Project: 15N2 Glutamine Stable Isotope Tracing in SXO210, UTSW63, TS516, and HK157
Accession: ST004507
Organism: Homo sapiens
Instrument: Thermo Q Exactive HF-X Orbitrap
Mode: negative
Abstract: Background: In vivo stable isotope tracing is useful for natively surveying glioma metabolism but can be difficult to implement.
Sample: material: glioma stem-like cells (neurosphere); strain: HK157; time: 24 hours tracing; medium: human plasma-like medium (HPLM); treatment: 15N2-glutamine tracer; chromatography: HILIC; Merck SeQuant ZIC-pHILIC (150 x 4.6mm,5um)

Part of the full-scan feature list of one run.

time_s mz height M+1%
453 229.048 3.3e6 -
453 165.019 2.4e6 -
456 88.041 1.7e7 3
457 98.967 1.0e6 -
458 215.033 5.4e7 6
458 88.040 1.5e7 3
458 118.051 7.3e6 3
458 225.020 7.1e6 1
458 92.928 6.5e6 -
458 96.970 4.5e6 -
458 165.019 3.9e6 7
458 229.014 2.3e6 -
459 92.928 1.2e7 -
459 154.062 9.1e6 5
459 94.925 8.6e6 -
459 208.935 6.0e6 -
459 129.994 2.1e6 -
459 131.991 1.7e6 -
459 319.007 1.7e6 -
459 70.946 1.2e6 -
459 96.922 1.2e6 -
459 283.030 1.1e6 8
459 121.029 8.9e5 6
460 198.954 3.5e6 -
460 110.899 1.6e6 -
460 72.943 1.5e6 -
460 252.942 1.4e6 -
460 130.889 8.6e5 -
460 197.958 8.4e5 -
461 258.921 3.8e6 -
461 124.007 3.1e6 -
461 108.902 2.3e6 -
461 89.024 1.2e6 -
463 124.008 9.0e6 -
463 330.919 2.5e6 23
463 110.899 2.0e6 -
463 70.946 1.9e6 -
463 257.925 9.5e5 -
463 94.991 8.4e5 -
464 168.989 1.6e7 -
464 92.928 9.3e6 -
464 94.925 6.3e6 -
464 88.004 1.2e6 -
465 108.012 9.1e5 -
466 79.957 2.8e6 -
466 198.954 2.4e6 -
466 308.099 2.1e6 10
466 312.909 1.8e6 26
467 124.007 6.9e7 2
467 208.935 9.1e6 -
467 217.030 7.6e6 -
467 146.065 4.9e6 2
467 271.004 3.9e6 5
467 227.017 3.5e6 -
467 210.932 3.2e6 -
467 181.966 2.8e6 -
467 181.039 2.6e6 -
467 145.094 1.5e6 -
467 377.086 1.1e6 13
467 286.978 1.0e6 -
467 229.014 1.0e6 -
467 249.022 9.5e5 -
467 183.963 8.7e5 -
468 127.051 4.4e6 -
468 96.970 4.2e6 -
468 94.925 2.3e6 -
468 314.058 1.8e6 -
468 145.095 1.4e6 -
468 316.055 1.2e6 -
468 403.096 1.0e6 -
469 229.048 3.5e6 -
469 128.035 3.2e6 4
469 203.021 1.8e6 6
469 130.957 1.3e6 -
471 145.062 9.5e7 5
472 540.055 1.8e6 16
472 94.981 1.3e6 -
472 98.967 1.1e6 -
474 141.017 2.7e6 4
474 119.035 2.3e6 -
474 165.019 2.2e6 -
475 73.030 1.4e6 -
476 155.002 3.8e6 -
479 131.046 7.0e6 4
479 165.019 2.5e6 -
479 136.015 1.6e6 -
479 172.958 1.5e6 -
479 169.016 1.3e6 -
480 119.035 3.0e6 -
480 189.005 1.1e6 4
481 131.046 7.5e6 3
481 94.981 2.0e6 -
481 73.030 1.4e6 -
482 74.025 4.5e6 2
482 172.958 1.7e6 -
482 73.030 1.4e6 -
483 208.935 3.0e6 -
483 94.981 2.1e6 -
483 210.932 1.2e6 -
484 74.025 5.4e6 2
